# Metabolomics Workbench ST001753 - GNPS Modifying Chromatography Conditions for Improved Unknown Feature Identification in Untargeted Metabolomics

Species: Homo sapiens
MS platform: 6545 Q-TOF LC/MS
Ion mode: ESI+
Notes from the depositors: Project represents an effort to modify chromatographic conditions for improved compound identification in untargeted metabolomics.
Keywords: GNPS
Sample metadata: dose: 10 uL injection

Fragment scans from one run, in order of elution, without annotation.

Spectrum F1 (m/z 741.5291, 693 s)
         m/z          int
=========================
     86.0962          124
    162.9560           55
    206.8786           10
    558.4592           48
    559.4606           14
    582.2894           14
    638.3737           12
    682.4526          247
    683.4682           47
    741.5302          999

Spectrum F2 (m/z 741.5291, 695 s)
         m/z          int
=========================
     86.0951           28
    162.9554           27
    280.8210           17
    339.2032           31
    558.4599           60
    682.4567          300
    683.4562           41
    741.5307          999

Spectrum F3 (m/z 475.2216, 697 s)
         m/z          int
=========================
    141.0154          147
    162.9547          999
    313.2722          193
    475.2208          422

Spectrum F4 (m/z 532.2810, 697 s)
         m/z          int
=========================
     86.0971          377
    104.1071          703
    112.8952          746
    122.9242           71
    162.9555          484
    163.9543           88
    196.8585          207
    206.8859          293
    280.8177          530
    290.8487           46
    364.9520           67
    473.2052          744
    473.7644           31
    474.2141          101
    532.2796          999

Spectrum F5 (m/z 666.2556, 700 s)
         m/z          int
=========================
    104.1067          438
    270.7870           48
    523.2219          264
    582.2960          999
    583.2959          149

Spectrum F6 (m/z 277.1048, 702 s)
         m/z          int
=========================
    116.8892          999
    175.1147          193
    206.6983           69

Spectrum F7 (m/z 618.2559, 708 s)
         m/z          int
=========================
    104.1066          469
    475.2214          317
    534.2950          999
    535.2979          147

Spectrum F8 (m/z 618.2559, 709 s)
         m/z          int
=========================
    104.1072          434
    475.2214          203
    534.2960          999
    535.3013          145

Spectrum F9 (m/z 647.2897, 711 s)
         m/z          int
=========================
     86.0975           51
    104.1069          253
    105.1105           89
    503.2524           58
    504.2571          103
    561.3152           97
    562.3262          130
    563.3289          999
    564.3320          212

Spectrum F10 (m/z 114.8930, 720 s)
         m/z          int
=========================
     40.9617          999

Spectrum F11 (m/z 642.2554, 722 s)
         m/z          int
=========================
    104.1071          452
    499.2196          143
    558.2950          999
    559.2986          201

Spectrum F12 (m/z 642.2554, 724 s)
         m/z          int
=========================
    104.1064          257
    499.2226          180
    500.2272           41
    558.2946          999
    559.2968          134

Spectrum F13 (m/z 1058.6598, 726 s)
         m/z          int
=========================
     71.0712           12
    104.1066           46
    105.1090           19
    475.2270           13
    476.2225           25
    503.2529           21
    534.2949          127
    535.2997          254
    536.2971           30
    558.3018           13
    560.3005           30
    562.3267          161
    563.3348          143
    564.3246           48
    599.4340           20
    628.4595           13
   1029.6350           14
   1058.6597          999

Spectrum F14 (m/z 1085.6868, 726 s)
         m/z          int
=========================
    104.1060           47
    503.2520           43
    561.3145           74
    562.3263          541
    563.3275           80
    564.3290           52
    590.3256           25
   1085.6865          999

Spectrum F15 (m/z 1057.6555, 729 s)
         m/z          int
=========================
    104.1066           97
    503.2502           28
    534.2972          306
    535.2960           23
    536.2977           14
    562.3257          318
    563.3281           48
   1057.6555          999

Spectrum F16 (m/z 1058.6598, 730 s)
         m/z          int
=========================
    104.1058          304
    534.2918          178
    535.2968          182
    536.2990          202
    559.2927           83
    562.3255          163
    563.3260          155
    599.4406           21
    621.6153           35
    910.9581           40
    975.3459           24
   1058.6600          999

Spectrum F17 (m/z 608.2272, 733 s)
         m/z          int
=========================
    104.1066          572
    475.2218          248
    476.2249           43
    534.2959          999
    535.2959          148

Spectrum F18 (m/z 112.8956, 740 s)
         m/z          int
=========================
     45.0438          440
     70.0636          999

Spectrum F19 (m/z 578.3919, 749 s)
         m/z          int
=========================
    104.1073          255
    184.0732          141
    502.3289           61
    520.3403          999
    521.3425          142

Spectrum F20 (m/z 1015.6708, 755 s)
         m/z          int
=========================
    104.1072           53
    184.0720           20
    478.3290           10
    496.3391          138
    502.3260            6
    520.3409          140
    521.3412           12
    534.2937            8
    599.4380           12
    623.4387           15
   1015.6715          999

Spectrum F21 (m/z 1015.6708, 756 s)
         m/z          int
=========================
    104.1076           38
    184.0724           44
    496.3378          137
    497.3385            9
    502.3295           10
    520.3398          100
    521.3416           21
    599.4326           11
    623.4302            9
    997.6405            6
   1015.6704          999

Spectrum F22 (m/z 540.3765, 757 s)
         m/z          int
=========================
    104.1069          248
    184.0734          166
    478.3282           69
    496.3395          999
    497.3435          140

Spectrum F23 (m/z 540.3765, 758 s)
         m/z          int
=========================
    104.1069          267
    184.0742          255
    478.3270           60
    496.3401          999
    497.3425          170

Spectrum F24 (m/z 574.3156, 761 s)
         m/z          int
=========================
     60.0810           28
    104.1059          108
    105.0539           23
    184.9635           21
    262.0505          456
    313.2706           87
    556.2986           46
    574.3169          999

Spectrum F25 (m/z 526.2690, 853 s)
         m/z          int
=========================
     44.0500           87
     95.0146           58
    133.0839           88
    141.0145          120
    177.1130           60
    191.1067          194
    216.0628           43
    245.1548           91
    285.1774           47
    287.2010          636
    288.2076           97
    327.2035          103
    367.1416           64
    463.1819           45
    463.2320          999
    464.2352           85
    465.2269           65

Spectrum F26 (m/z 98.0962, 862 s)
         m/z          int
=========================
     42.0341          640
     44.0486          133
     55.0545          999
     56.0491          288
     58.0659          227
     68.0495          863
     70.0653          702
     81.0432          214
     82.0658          201
     83.0727          133
     98.0939          579

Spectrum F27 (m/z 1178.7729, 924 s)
         m/z          int
=========================
    226.9521          225
    430.9138          258
    566.8914          215
    634.8693          225
    702.8595          359
    770.8488          697
    838.8329          364
    872.8247          158
    906.8233          999
    907.8307          163
    974.8080          502
   1008.8005          279
   1042.8029          726
   1076.7928          265
   1077.3044          246
   1110.7881          300
   1145.2708          192
   1178.7863          158

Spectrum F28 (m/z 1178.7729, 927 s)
         m/z          int
=========================
    226.9522          489
    566.8807          110
    634.8809          207
    702.8623          200
    770.8463          430
    838.8368          358
    906.8203          999
    940.8132          182
    941.3206          137
    974.8093          584
    975.8198          121
   1008.8056          171
   1009.3000          139
   1042.7976          744
   1043.3083          124
   1076.7836          279
   1110.7822          555
   1178.7726          143

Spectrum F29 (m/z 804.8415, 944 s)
         m/z          int
=========================
     89.0599          115
    158.9660          205
    160.0356          136
    226.9512          999
    227.9525          162
    294.9408          190
    362.9254          618
    430.9138          489
    431.9200           84
    498.8980          301
    566.8875          296
    634.8741          146
    635.8688           45
    702.8622          240
    703.5659           84
    703.8676           51
    770.8584          190
    771.8468           59

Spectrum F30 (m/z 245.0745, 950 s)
         m/z          int
=========================
     57.0702          999
    143.0323          611
    245.0754          472

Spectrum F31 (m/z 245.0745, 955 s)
         m/z          int
=========================
    125.9721           38
    149.0721          435
    245.0727          999

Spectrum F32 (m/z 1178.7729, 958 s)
         m/z          int
=========================
     90.9779           94
    226.9496          294
    362.9297          140
    430.9128          155
    566.8869          216
    634.8732          228
    702.8646          272
    770.8514          447
    838.8378          413
    906.8257          999
    940.8195          130
    974.8138          574
   1008.7985          336
   1042.7957          741
   1043.3013          106
   1076.7888          258
   1110.7882          282
   1178.7727          113

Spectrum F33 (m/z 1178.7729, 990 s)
         m/z          int
=========================
    226.9521          339
    430.9097          213
    566.8872          236
    634.8748          314
    702.8610          509
    770.8480          639
    838.8359          667
    906.8225          999
    974.8041          450
    975.8149          128
   1008.8115          324
   1042.7963          707
   1053.2859          109
   1076.7699          155
   1077.8076          121
   1110.7848          387
   1144.7773          119
   1178.7708          141

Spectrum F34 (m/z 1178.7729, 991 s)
         m/z          int
=========================
    226.9538          191
    227.9553          148
    430.9105          208
    498.9072          127
    566.8984          147
    634.8735          227
    702.8596          458
    770.8491          654
    838.8370          293
    906.8236          999
    974.8139          601
   1008.8092          246
   1042.7942          982
   1076.8007          127
   1110.7787          562
   1111.2902          125
   1144.7751          155
   1178.7822          306

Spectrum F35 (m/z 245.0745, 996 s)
         m/z          int
=========================
     71.0670           85
    143.0311          172
    143.0647           14
    177.0107          229
    177.0568           14
    245.0715          999

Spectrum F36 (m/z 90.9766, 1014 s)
         m/z          int
=========================
     46.9875          126
     63.0206          172
     65.0390          999

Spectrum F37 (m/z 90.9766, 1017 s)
         m/z          int
=========================
     46.9874          634
     63.0230           44
     65.0393          999

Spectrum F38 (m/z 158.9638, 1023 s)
         m/z          int
=========================
     45.2626           63
     90.9764          999
     91.2514          130

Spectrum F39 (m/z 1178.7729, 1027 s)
         m/z          int
=========================
    158.9647          154
    226.9522          201
    227.9474          107
    430.9133          204
    634.8765          155
    702.8553          270
    770.8516          712
    838.8375          452
    906.8262          999
    940.8212          155
    974.8157          737
   1008.7982          231
   1009.3128          107
   1042.7932          511
   1076.7999          283
   1110.7856          702
   1111.2753          224
   1178.7672          135

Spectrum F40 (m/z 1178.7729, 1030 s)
         m/z          int
=========================
    158.9624          157
    226.9501          353
    362.9303          200
    430.9108          201
    498.8948          211
    634.8751          236
    702.8714          194
    770.8506          761
    838.8300          206
    839.8205          139
    906.8212          999
    974.8096          503
   1042.7969          923
   1043.2882          189
   1076.7931          138
   1110.7910          510
   1111.2848          210
   1178.7654          222

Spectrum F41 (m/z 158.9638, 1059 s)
         m/z          int
=========================
     90.9756          999
     91.0151           50
    130.0648          195

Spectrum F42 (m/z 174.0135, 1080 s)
         m/z          int
=========================
     58.0650          999
    132.0864          918

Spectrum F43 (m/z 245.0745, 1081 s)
         m/z          int
=========================
    139.1100           31
    143.0312           64
    155.0824          130
    156.0976           76
    199.0851           46
    199.1638          200
    203.2232           21
    214.0928           44
    245.0769          999

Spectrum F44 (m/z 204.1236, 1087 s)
         m/z          int
=========================
     59.0747          146
     60.0794          132
     85.0283          999
    162.1259          111
    186.0959           74

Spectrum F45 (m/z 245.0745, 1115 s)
         m/z          int
=========================
     83.0192          105
     85.0289          265
     85.0651           13
    125.0311           89
    200.1273           64
    245.0744          999

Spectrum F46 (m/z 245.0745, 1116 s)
         m/z          int
=========================
    139.0927           91
    155.0818           31
    176.0963          134
    177.0520           21
    186.0854          165
    245.0745          999

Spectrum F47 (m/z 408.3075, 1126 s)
         m/z          int
=========================
     45.0341          798
     81.0170          438
     89.0575          296
    103.0395          226
    111.0789          143
    136.0714          248
    164.1046          239
    176.0649          140
    177.1135          294
    195.1228          999
    250.1741          699
    262.1721          388
    277.1425          135
    289.0874          136
    307.2062          148
    332.0682          175
    356.1129          169
    408.3096          294

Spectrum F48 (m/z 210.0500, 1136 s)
         m/z          int
=========================
     61.9980          752
     62.0190           68
    106.0718          402
    114.0986          228
    133.0273           47
    139.0858          536
    193.1317          726
    193.1803           52
    210.0501          999

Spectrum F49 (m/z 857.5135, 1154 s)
         m/z          int
=========================
    117.0926          344
    117.1357           18
    132.1028          207
    283.0207          375
    516.0102           35
    597.4788           90
    641.9941           33
    712.4315          203
    721.6602           28
    772.0245          126
    857.5080          999

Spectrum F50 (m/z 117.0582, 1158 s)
         m/z          int
=========================
     59.0718           90
     89.0381          219
     90.0455          999
     91.0532          164
    115.0532          263
    117.0576          516

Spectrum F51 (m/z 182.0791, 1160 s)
         m/z          int
=========================
     58.0657           33
    110.0582          496
    138.0539          188
    182.0768          999

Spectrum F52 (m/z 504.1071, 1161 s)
         m/z          int
=========================
    103.0409          185
    182.0839           51
    210.0522          504
    249.0586          999
    250.0614          128
    278.1287           72
    415.1912          119
    436.1205          189
    436.2461           49

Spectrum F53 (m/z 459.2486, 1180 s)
         m/z          int
=========================
     45.0455          999
     46.0407           76
     69.0339           44
    103.0400           44
    119.0831          218
    129.0517           54
    136.0477          100
    181.0834          131
    225.1683           52
    249.0564           77
    255.1191          141
    256.1582          129
    315.1085           51
    385.1970           57
    415.2171           51

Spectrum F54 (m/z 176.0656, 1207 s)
         m/z          int
=========================
     57.0335          562
     57.0499          108
    116.1043          214
    117.0508          458
    117.0792           48
    148.1106          999

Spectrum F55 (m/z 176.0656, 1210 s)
         m/z          int
=========================
     55.0525          336
     57.0325          999
    117.0497          435
    148.1080          256
    158.1047          131

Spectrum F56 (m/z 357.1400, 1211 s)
         m/z          int
=========================
     45.0448          468
     59.0613          999
    103.0380          341
    103.0616           42
    121.0632          480
    135.1147          401
    137.0576          393
    162.0453          413
    177.0237          302
    183.0668          207
    195.0139          427
    195.0879          278
    209.0824          310
    253.1310          156
    270.1306          223
    310.3116          105
    339.0926          283

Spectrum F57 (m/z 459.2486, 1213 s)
         m/z          int
=========================
     45.0445          999
    119.0852          155
    123.0380           62
    177.0870           51
    181.1181           45
    182.0788           43
    249.1060           73
    271.0948           93
    385.1880           68
    441.8029           64
    459.2521           61

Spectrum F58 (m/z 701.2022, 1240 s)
         m/z          int
=========================
    104.1100          177
    184.0682          312
    205.1016          180
    249.0590          848
    250.0619          159
    269.1279          355
    381.0990          121
    475.1261          208
    529.4424          104
    630.1910          126
    633.4664          196
    634.1503          177
    661.2873           67
    701.2092          999

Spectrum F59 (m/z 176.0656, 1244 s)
         m/z          int
=========================
     60.0817          999
    131.0661          185
    148.1094          598
    148.1389           67

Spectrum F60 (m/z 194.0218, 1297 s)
         m/z          int
=========================
     55.0149          163
     58.0645          999
    107.0355          168
    135.0440          900
    176.1024          338

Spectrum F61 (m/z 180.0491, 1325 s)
         m/z          int
=========================
     43.0172          770
     93.0684           80
    120.0157          860
    162.0848          559
    162.1256          999
    162.1732           41
    163.0476          347

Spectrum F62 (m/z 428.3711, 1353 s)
         m/z          int
=========================
     45.0444          285
     59.0594          999
     80.0242          195
     89.0577          270
    116.0686          749
    116.1018           75
    123.1128          236
    184.0931          440
    201.1588          147
    219.1736          187
    224.0118          696
    249.0614          248
    274.1833          107
    299.0879          101
    309.2786          211
    339.1792          550
    353.1895          151
    386.0355           82

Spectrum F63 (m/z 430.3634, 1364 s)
         m/z          int
=========================
     45.0455          999
     46.0667          119
     70.0662          124
     80.8781           52
    117.0761          101
    118.0872          116
    168.0996           46
    194.0212           61
    209.0792           47
    225.0728           43
    237.1081          108
    313.0356           51
    357.1494           44
    412.1385           53

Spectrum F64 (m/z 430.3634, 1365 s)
         m/z          int
=========================
     45.0452          999
    113.0934           65
    116.0688          101
    122.0297           73
    125.0180           53
    149.0199           54
    160.0333           47
    173.0184          145
    185.1494           46
    197.0794           63
    209.0748           50
    219.0109           58
    265.1615          105
    267.1272           64
    299.1085           89
    311.2853           70
    324.9886           90
    332.2927          163

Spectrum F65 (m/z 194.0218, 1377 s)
         m/z          int
=========================
     58.0662          607
    103.0516          198
    107.0502          257
    135.0433          999
    148.1091          196
    176.1169          240
    194.0240          200

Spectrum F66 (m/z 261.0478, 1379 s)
         m/z          int
=========================
    104.9913          812
    162.1132          925
    173.0595          999
    173.1131           60
    193.0116          166
    203.1404          735

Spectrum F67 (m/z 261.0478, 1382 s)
         m/z          int
=========================
     58.0660          999
     95.0860          978
    165.8921          644
    203.0406          400
    203.1422          590

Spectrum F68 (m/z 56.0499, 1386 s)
         m/z          int
=========================
     40.0265          305
     41.0246          175
     56.0494          999

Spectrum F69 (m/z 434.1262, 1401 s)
         m/z          int
=========================
    116.0684           62
    160.0340          999
    161.0379          106
    162.0486           78
    297.0800          177
    367.0836           90
    434.1245           53

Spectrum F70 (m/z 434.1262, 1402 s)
         m/z          int
=========================
     71.0843           54
     74.0961           49
     86.1038           52
    116.0702          190
    125.0581           40
    160.0355          999
    266.0595           74
    295.0565           43
    297.0786          227
    299.0951           84
    434.1220          120

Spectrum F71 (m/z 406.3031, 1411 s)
         m/z          int
=========================
     43.0189          119
     45.0442          137
     60.0785          305
     70.0661          217
     81.0174           81
    104.1061          101
    116.0696          148
    125.0227          209
    133.0841          251
    160.0354          178
    184.0945          999
    277.1518           63
    304.1488           59
    320.9373           70
    347.1223          168
    349.1238          105
    360.2840          228
    388.2852           68

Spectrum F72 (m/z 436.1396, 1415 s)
         m/z          int
=========================
     43.0181           54
     59.0483           43
    160.0340          999
    162.0509          135
    184.0912           46
    297.0785          104
    299.0944          119
    436.1392          200

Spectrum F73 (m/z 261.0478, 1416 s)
         m/z          int
=========================
     71.0838          999

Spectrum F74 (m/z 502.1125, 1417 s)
         m/z          int
=========================
    113.0612           41
    116.0701           57
    160.0336          851
    161.0360           53
    297.0794          437
    298.0816          102
    359.2047           52
    365.0718           53
    434.1242          999
    435.1288          130
